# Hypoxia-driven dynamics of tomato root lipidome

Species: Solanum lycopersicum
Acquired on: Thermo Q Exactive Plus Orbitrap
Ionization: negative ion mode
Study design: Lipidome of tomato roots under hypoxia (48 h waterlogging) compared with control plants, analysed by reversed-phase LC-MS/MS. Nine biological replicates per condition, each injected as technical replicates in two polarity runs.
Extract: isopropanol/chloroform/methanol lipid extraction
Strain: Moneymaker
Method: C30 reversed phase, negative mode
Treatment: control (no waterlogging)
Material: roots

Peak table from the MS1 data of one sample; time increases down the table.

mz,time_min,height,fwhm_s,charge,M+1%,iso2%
287.223,1.15,2.2e5,8,-,-,-
343.213,1.15,2.2e5,16,-,-,-
285.207,1.15,2.0e5,10,-,-,-
207.138,1.15,1.6e5,6,-,-,-
457.223,1.15,1.3e5,6,-,-,-
360.276,1.15,1.2e5,6,-,-,-
273.171,1.15,1.0e5,13,-,-,-
355.213,1.15,9.4e4,16,-,-,-
331.177,1.15,8.1e4,18,-,-,-
239.060,1.15,6.5e4,10,-,-,-
414.076,1.17,4.8e5,6,1,33,-
155.864,1.17,4.4e5,6,-,-,-
122.897,1.17,4.0e5,6,-,-,-
454.017,1.17,3.7e5,6,-,-,-
201.149,1.17,3.2e5,8,-,-,-
169.863,1.17,3.0e5,6,-,-,-
171.860,1.17,2.9e5,6,-,-,-
576.361,1.17,2.9e5,6,-,-,-
313.238,1.17,2.7e5,6,-,-,-
553.285,1.17,2.6e5,6,-,-,-
194.081,1.17,2.1e5,10,-,-,-
357.228,1.17,1.9e5,11,-,-,-
349.109,1.17,1.9e5,6,-,-,-
234.819,1.17,1.9e5,5,-,-,-
575.362,1.17,1.8e5,6,-,-,-
271.191,1.17,1.7e5,13,-,-,-
195.138,1.17,1.5e5,10,-,-,-
209.154,1.17,1.5e5,13,-,-,-
341.161,1.17,1.2e5,14,-,-,-
144.918,1.17,1.2e5,11,-,-,-
242.082,1.17,1.1e5,10,-,-,-
137.891,1.17,1.1e5,10,-,-,-
115.915,1.17,8.2e4,14,-,-,-
160.841,1.20,3.6e5,6,-,-,-
135.893,1.20,3.6e5,11,-,-,-
456.014,1.20,3.3e5,6,-,-,-
323.811,1.20,2.8e5,8,-,-,-
329.152,1.20,2.2e5,13,-,-,-
251.165,1.20,2.0e5,14,-,-,-
132.899,1.20,1.7e5,11,-,-,-
418.041,1.20,1.6e5,10,-,-,-
169.833,1.20,1.4e5,8,-,-,-
215.165,1.20,1.3e5,21,-,-,-
428.069,1.20,1.1e5,13,-,-,-
394.019,1.20,9.9e4,6,-,-,-
291.200,1.23,4.7e5,43,-,-,-
440.193,1.23,3.4e5,6,1,27,-
293.870,1.23,2.6e5,14,1,20,42
215.868,1.23,2.2e5,8,-,-,-
181.889,1.23,1.5e5,8,-,-,-
394.187,1.23,1.5e5,6,1,25,-
217.865,1.23,1.2e5,6,-,-,-
190.859,1.23,1.0e5,6,-,-,-
293.140,1.23,8.1e4,11,-,-,-
456.146,1.23,7.3e4,19,-,-,-
135.901,1.23,6.9e4,8,-,-,-
179.891,1.25,3.4e5,11,-,-,-
163.896,1.25,3.2e5,10,-,-,-
170.832,1.25,2.5e5,8,-,-,-
312.769,1.25,2.3e5,6,-,-,-
508.180,1.25,2.3e5,8,-,-,-
279.164,1.25,2.3e5,6,-,-,-
277.874,1.25,2.3e5,13,-,-,-
314.766,1.25,2.1e5,6,-,-,-
168.835,1.25,1.5e5,11,-,-,-
172.829,1.25,1.3e5,11,-,-,-
329.846,1.25,1.2e5,10,-,-,-
331.843,1.25,9.2e4,6,-,-,-
454.130,1.25,8.4e4,21,-,-,-
300.031,1.25,7.0e4,10,-,-,-
173.868,1.25,6.6e4,10,-,-,-
117.935,1.28,4.9e5,11,-,-,-
116.923,1.28,6.7e4,6,-,-,-
279.872,1.28,6.4e4,14,-,-,-
100.924,1.33,4.8e5,13,-,-,-
118.923,1.36,5.3e5,16,-,-,-
350.046,1.36,4.0e5,19,1,23,-
416.024,1.36,7.9e4,16,-,-,-
379.141,1.36,6.7e4,13,-,-,-
394.079,1.39,2.2e5,16,-,-,-
258.057,1.39,1.3e5,18,-,-,-
524.048,1.39,1.1e5,13,1,38,-
481.202,1.39,8.8e4,9,-,-,-
265.125,1.39,8.6e4,11,-,-,-
365.073,1.41,5.2e5,11,1,17,-
576.361,1.41,1.0e5,9,-,-,-
229.180,1.41,6.5e4,23,-,-,-
410.071,1.44,2.6e5,11,1,14,-
353.200,1.44,1.5e5,8,-,-,-
115.915,1.44,1.2e5,21,-,-,-
286.051,1.44,1.1e5,14,-,-,-
630.221,1.44,7.0e4,6,-,-,-
305.048,1.46,1.6e5,19,-,-,-
149.023,1.46,8.8e4,6,-,-,-
144.980,1.46,7.2e4,9,-,-,-
177.055,1.46,6.8e4,19,-,-,-
257.049,1.49,5.3e5,19,-,-,-
144.916,1.49,1.2e5,18,-,-,-
265.291,1.49,1.1e5,16,-,-,-
278.188,1.49,1.0e5,11,-,-,-
115.879,1.52,1.3e5,14,-,-,-
144.866,1.52,1.3e5,46,-,-,-
226.978,1.52,1.2e5,28,-,-,-
116.886,1.52,7.0e4,39,-,-,-
271.064,1.54,2.2e5,19,-,-,-
215.845,1.54,1.1e5,58,-,-,-
423.275,1.57,1.1e5,8,-,-,-
393.105,1.60,4.1e5,8,1,21,-
442.108,1.60,2.4e5,8,1,27,-
441.110,1.60,1.5e5,9,-,-,-
438.102,1.60,1.5e5,13,1,32,-
361.167,1.60,9.3e4,6,-,-,-
552.080,1.60,9.0e4,9,-,-,-
128.927,1.60,8.8e4,38,-,-,-
267.160,1.60,7.1e4,23,-,-,-
191.924,1.60,6.9e4,107,-,-,-
316.062,1.62,2.7e5,19,-,-,-
115.915,1.62,1.4e5,17,-,-,-
115.959,1.62,1.2e5,34,-,-,-
148.938,1.62,8.6e4,29,-,-,-
315.254,1.62,8.0e4,28,-,-,-
562.315,1.65,3.2e5,34,-,-,-
309.174,1.65,2.1e5,11,-,-,-
475.266,1.65,1.0e5,22,-,-,-
113.023,1.65,9.7e4,26,-,-,-
112.980,1.65,7.6e4,29,-,-,-
233.154,1.67,4.1e5,28,1,17,-
415.318,1.67,1.0e5,11,-,-,-
116.967,1.67,6.8e4,45,-,-,-
130.928,1.69,3.0e5,41,-,-,-
194.929,1.69,1.1e5,257,-,-,-
116.931,1.69,7.1e4,106,-,-,-
271.228,1.69,6.4e4,26,-,-,-
474.262,1.71,3.5e5,26,-,-,-
117.924,1.71,1.7e5,212,-,-,-
115.915,1.71,1.4e5,16,-,-,-
114.933,1.73,4.7e5,56,-,-,-
146.921,1.73,4.3e5,282,-,-,-
292.203,1.73,8.6e4,23,-,-,-
351.091,1.73,6.4e4,21,-,-,-
160.917,1.78,2.3e5,27,-,-,-
112.980,1.78,7.3e4,14,-,-,-
291.160,1.81,1.6e5,25,-,-,-
353.200,1.81,1.3e5,15,-,-,-
146.938,1.81,9.2e4,86,-,-,-
221.154,1.84,2.6e5,23,1,19,-
115.915,1.84,1.3e5,11,-,-,-
191.919,1.84,1.0e5,166,-,-,-
132.915,1.84,7.0e4,42,-,-,-
146.926,1.86,2.7e5,147,1,16,-
134.921,1.86,2.0e5,55,-,-,-
187.926,1.86,1.6e5,180,-,-,-
144.928,1.86,1.4e5,121,-,-,-
115.880,1.86,1.2e5,19,-,-,-
122.023,1.86,1.0e5,42,-,-,-
295.228,1.86,1.0e5,27,-,-,-
116.924,1.86,8.7e4,16,-,-,-
421.227,1.89,4.6e5,18,-,-,-
101.940,1.89,4.5e5,124,-,-,-
330.078,1.89,7.7e4,18,-,-,-
301.904,1.91,1.5e5,53,-,-,-
228.853,1.91,7.1e4,41,-,-,-
293.212,1.92,1.5e5,24,-,-,-
383.187,1.92,1.1e5,31,1,28,-
269.212,1.92,7.4e4,9,-,-,-
507.272,1.92,6.4e4,15,-,-,-
293.339,1.94,1.1e5,21,-,-,-
260.899,1.94,7.4e4,61,-,-,-
198.864,1.94,6.9e4,36,-,-,-
146.930,1.98,1.4e5,211,-,-,-
144.917,1.98,1.3e5,16,-,-,-
115.915,1.98,1.3e5,25,-,-,-
443.106,1.98,8.3e4,12,-,-,-
112.980,1.98,8.2e4,26,-,-,-
190.920,2.01,3.4e5,211,-,-,-
587.366,2.01,2.8e5,10,1,32,-
293.193,2.01,1.9e5,10,-,-,-
101.923,2.01,1.7e5,189,-,-,-
293.017,2.01,1.6e5,9,1,20,-
287.904,2.01,1.5e5,30,1,29,-
118.931,2.01,9.9e4,76,-,-,-
293.201,2.01,8.4e4,11,-,-,-
401.881,2.01,6.4e4,18,-,-,-
393.105,2.03,3.4e5,16,1,20,-
305.216,2.03,3.2e5,25,1,16,-
147.920,2.03,2.0e5,68,-,-,-
441.110,2.03,1.5e5,13,-,-,-
438.102,2.03,1.4e5,11,1,21,-
171.946,2.03,1.2e5,134,-,-,-
197.856,2.03,1.1e5,62,-,-,-
552.079,2.03,8.5e4,16,1,33,-
129.935,2.03,8.1e4,48,-,-,-
299.776,2.03,6.7e4,19,-,-,-
326.188,2.05,1.7e5,38,1,13,-
144.927,2.05,1.0e5,90,-,-,-
206.972,2.05,9.7e4,144,-,-,-
117.918,2.07,5.1e5,14,-,-,-
526.315,2.07,1.8e5,29,1,30,-
305.896,2.07,9.5e4,21,-,-,-
201.849,2.07,6.4e4,29,-,-,-
304.898,2.09,2.8e5,75,-,-,-
130.928,2.09,2.6e5,28,-,-,-
163.896,2.09,1.8e5,68,-,-,-
115.960,2.09,1.1e5,16,-,-,-
144.917,2.11,1.2e5,7,-,-,-
116.924,2.11,8.0e4,9,-,-,-
148.918,2.12,1.8e5,374,-,-,-
144.916,2.12,1.3e5,36,-,-,-
144.979,2.12,1.1e5,11,-,-,-
438.263,2.14,2.1e5,16,-,-,-
100.924,2.15,4.6e5,4,-,-,-
250.145,2.15,2.0e5,24,1,18,-
190.927,2.17,2.7e5,191,-,-,-
119.931,2.17,7.6e4,86,-,-,-
258.908,2.18,8.2e4,17,-,-,-
193.931,2.18,7.1e4,42,-,-,-
213.918,2.20,2.3e5,116,-,-,-
571.289,2.25,1.9e5,20,1,30,-
100.924,2.26,5.2e5,9,-,-,-
117.918,2.26,4.5e5,28,-,-,-
115.915,2.26,1.2e5,16,-,-,-
165.893,2.27,6.6e4,71,-,-,-
115.959,2.29,1.0e5,6,-,-,-
196.921,2.30,1.4e5,344,-,-,-
148.938,2.30,1.1e5,119,-,-,-
114.933,2.31,4.0e5,15,-,-,-
235.926,2.31,1.9e5,258,-,-,-
115.880,2.33,1.0e5,5,-,-,-
151.988,2.33,8.4e4,235,-,-,-
341.857,2.34,1.4e5,269,-,-,-
132.915,2.36,6.7e4,98,-,-,-
381.232,2.36,6.7e4,9,1,33,-
144.977,2.37,9.4e4,4,-,-,-
116.924,2.40,6.9e4,22,-,-,-
130.928,2.42,2.3e5,9,-,-,-
115.916,2.42,8.5e4,5,-,-,-
100.924,2.44,5.0e5,7,-,-,-
115.915,2.46,1.2e5,6,-,-,-
144.916,2.46,1.1e5,15,-,-,-
114.933,2.47,3.7e5,6,-,-,-
319.231,2.47,1.2e5,21,1,26,-
483.273,2.50,1.4e5,24,1,28,-
131.034,2.51,2.6e5,4,-,-,-
117.018,2.51,2.2e5,4,-,-,-
159.065,2.51,1.9e5,4,-,-,-
137.023,2.51,9.7e4,55,-,-,-
294.179,2.51,9.1e4,31,-,-,-
163.024,2.51,7.5e4,9,-,-,-
193.034,2.51,7.0e4,5,-,-,-
337.206,2.53,1.4e5,13,1,16,-
443.349,2.53,6.7e4,18,1,28,-
100.924,2.58,4.9e5,9,-,-,-
344.093,2.58,2.2e5,21,1,20,-
115.915,2.58,1.1e5,20,-,-,-
144.866,2.58,1.0e5,20,-,-,-
112.945,2.58,7.0e4,14,-,-,-
144.917,2.61,1.2e5,13,-,-,-
131.914,2.63,4.2e5,12,-,-,-
299.096,2.63,9.6e4,11,-,-,-
116.924,2.63,7.4e4,10,-,-,-
328.098,2.63,6.5e4,11,-,-,-
115.880,2.66,9.9e4,4,-,-,-
241.913,2.67,1.6e5,78,-,-,-
585.305,2.67,8.6e4,19,1,41,-
112.980,2.67,6.7e4,19,-,-,-
147.920,2.67,1.8e5,338,-,-,-
129.935,2.67,7.5e4,32,-,-,-
342.855,2.69,1.8e5,286,-,-,-
143.936,2.69,8.1e4,146,-,-,-
115.960,2.70,8.4e4,4,-,-,-
117.918,2.71,4.7e5,5,-,-,-
131.914,2.71,4.6e5,5,-,-,-
174.925,2.71,1.4e5,103,-,-,-
118.931,2.71,7.2e4,27,-,-,-
134.921,2.72,1.5e5,36,-,-,-
566.346,2.72,1.2e5,32,-,-,-
130.928,2.73,2.4e5,5,-,-,-
117.918,2.76,4.3e5,4,-,-,-
102.930,2.77,1.1e5,15,-,-,-
343.852,2.77,6.5e4,180,-,-,-
115.915,2.81,1.1e5,8,-,-,-
144.865,2.81,1.1e5,7,-,-,-
144.977,2.81,8.4e4,12,-,-,-
478.294,2.85,7.7e4,28,-,-,-
114.933,2.86,4.1e5,19,-,-,-
115.915,2.86,1.2e5,8,-,-,-
381.232,2.87,9.1e4,11,-,-,-
131.914,2.89,4.3e5,11,-,-,-
131.034,2.89,2.9e5,4,-,-,-
117.018,2.89,2.0e5,4,-,-,-
146.938,2.89,1.0e5,44,-,-,-
112.980,2.89,7.1e4,28,-,-,-
112.981,2.89,6.7e4,21,-,-,-
113.023,2.91,1.2e5,14,-,-,-
115.959,2.91,1.1e5,24,1,15,-
144.979,2.91,1.0e5,28,1,12,-
144.916,2.93,1.2e5,35,-,-,-
572.384,2.93,9.9e4,29,-,-,-
115.915,2.95,1.2e5,13,-,-,-
444.124,2.98,1.6e5,19,1,36,-
497.289,2.98,7.3e4,13,-,-,-
115.880,2.99,9.3e4,17,-,-,-
100.924,3.05,5.0e5,7,-,-,-
115.915,3.07,1.2e5,18,-,-,-
101.932,3.08,4.1e5,63,-,-,-
484.331,3.08,1.8e5,24,-,-,-
117.918,3.09,5.2e5,40,-,-,-
417.876,3.09,2.1e5,111,-,-,-
134.921,3.09,1.6e5,78,-,-,-
144.916,3.09,1.2e5,37,-,-,-
115.878,3.09,1.2e5,26,-,-,-
418.876,3.09,1.0e5,16,-,-,-
358.109,3.09,6.4e4,13,-,-,-
100.924,3.10,5.2e5,4,-,-,-
295.228,3.10,1.6e5,20,-,-,-
118.931,3.10,8.7e4,30,-,-,-
114.933,3.12,3.9e5,61,-,-,-
130.928,3.12,2.7e5,41,-,-,-
163.921,3.12,7.3e4,209,-,-,-
821.418,3.13,1.6e5,16,1,51,-
144.917,3.15,1.3e5,18,-,-,-
718.430,3.19,6.8e4,30,-,-,-
524.299,3.21,9.5e4,12,-,-,-
144.867,3.21,7.5e4,5,-,-,-
580.362,3.21,6.7e4,8,1,50,-
265.181,3.23,5.0e5,17,1,20,-
144.979,3.23,8.7e4,8,-,-,-
193.931,3.23,6.7e4,59,-,-,-
221.182,3.26,1.2e5,17,-,-,-
131.914,3.30,3.7e5,3,-,-,-
100.924,3.31,4.6e5,4,-,-,-
115.880,3.38,9.0e4,3,-,-,-
131.914,3.40,3.8e5,4,-,-,-
115.915,3.40,1.1e5,21,-,-,-
146.922,3.41,2.4e5,167,-,-,-
557.358,3.41,7.5e4,22,1,30,-
100.924,3.44,4.7e5,4,-,-,-
193.931,3.44,6.6e4,4,-,-,-
115.878,3.46,1.1e5,7,-,-,-
144.865,3.46,9.4e4,17,-,-,-
115.915,3.48,1.1e5,8,-,-,-
100.924,3.52,4.9e5,7,-,-,-
144.916,3.52,1.2e5,15,-,-,-
115.915,3.52,1.2e5,17,-,-,-
115.959,3.52,1.1e5,7,-,-,-
144.978,3.52,9.7e4,10,-,-,-
113.023,3.54,8.8e4,7,-,-,-
116.924,3.54,7.9e4,27,-,-,-
131.914,3.59,4.1e5,15,-,-,-
130.928,3.59,2.3e5,8,-,-,-
100.924,3.63,4.5e5,2,-,-,-
115.960,3.63,1.1e5,27,-,-,-
144.979,3.63,9.4e4,10,1,15,-
835.433,3.64,1.4e5,14,1,47,17
144.916,3.64,1.2e5,12,-,-,-
115.916,3.64,8.0e4,6,-,-,-
193.931,3.64,6.9e4,61,-,-,-
146.938,3.65,7.9e4,49,-,-,-
112.980,3.65,6.8e4,23,-,-,-
117.918,3.72,4.6e5,22,-,-,-
101.940,3.72,3.3e5,149,-,-,-
115.880,3.72,9.6e4,19,-,-,-
144.867,3.72,8.3e4,19,-,-,-
100.924,3.73,4.5e5,7,-,-,-
134.893,3.74,4.4e5,5,-,-,-
144.978,3.74,1.0e5,16,-,-,-
144.917,3.75,1.2e5,21,-,-,-
377.142,3.75,7.2e4,22,-,-,-
422.140,3.82,2.0e5,22,1,28,-
131.914,3.83,4.0e5,6,-,-,-
113.023,3.84,8.7e4,3,-,-,-
100.924,3.85,4.6e5,3,-,-,-
130.928,3.85,2.6e5,9,-,-,-
271.228,3.85,3.1e5,14,-,-,-
134.893,3.87,4.0e5,8,-,-,-
100.924,3.88,4.3e5,4,-,-,-
115.879,3.88,9.7e4,4,-,-,-
118.931,3.90,8.0e4,52,-,-,-
144.917,3.92,1.0e5,4,-,-,-
115.960,3.93,8.1e4,9,-,-,-
117.935,3.94,4.8e5,4,-,-,-
131.914,3.98,3.7e5,8,-,-,-
115.915,3.98,1.0e5,6,-,-,-
115.916,3.98,8.8e4,8,-,-,-
117.018,4.02,1.3e5,4,-,-,-
112.998,4.02,6.5e4,4,-,-,-
134.893,4.03,4.9e5,12,-,-,-
114.933,4.03,3.9e5,13,-,-,-
115.879,4.03,1.0e5,10,-,-,-
144.866,4.03,9.2e4,6,-,-,-
144.980,4.03,7.4e4,10,-,-,-
130.928,4.05,2.3e5,20,-,-,-
115.915,4.08,1.1e5,11,-,-,-
144.917,4.09,1.1e5,11,-,-,-
144.865,4.09,8.6e4,6,-,-,-
131.914,4.10,3.8e5,4,-,-,-
134.921,4.10,1.4e5,9,-,-,-
372.125,4.13,2.3e5,23,1,24,-
148.938,4.13,9.7e4,28,-,-,-
144.917,4.13,9.2e4,11,-,-,-
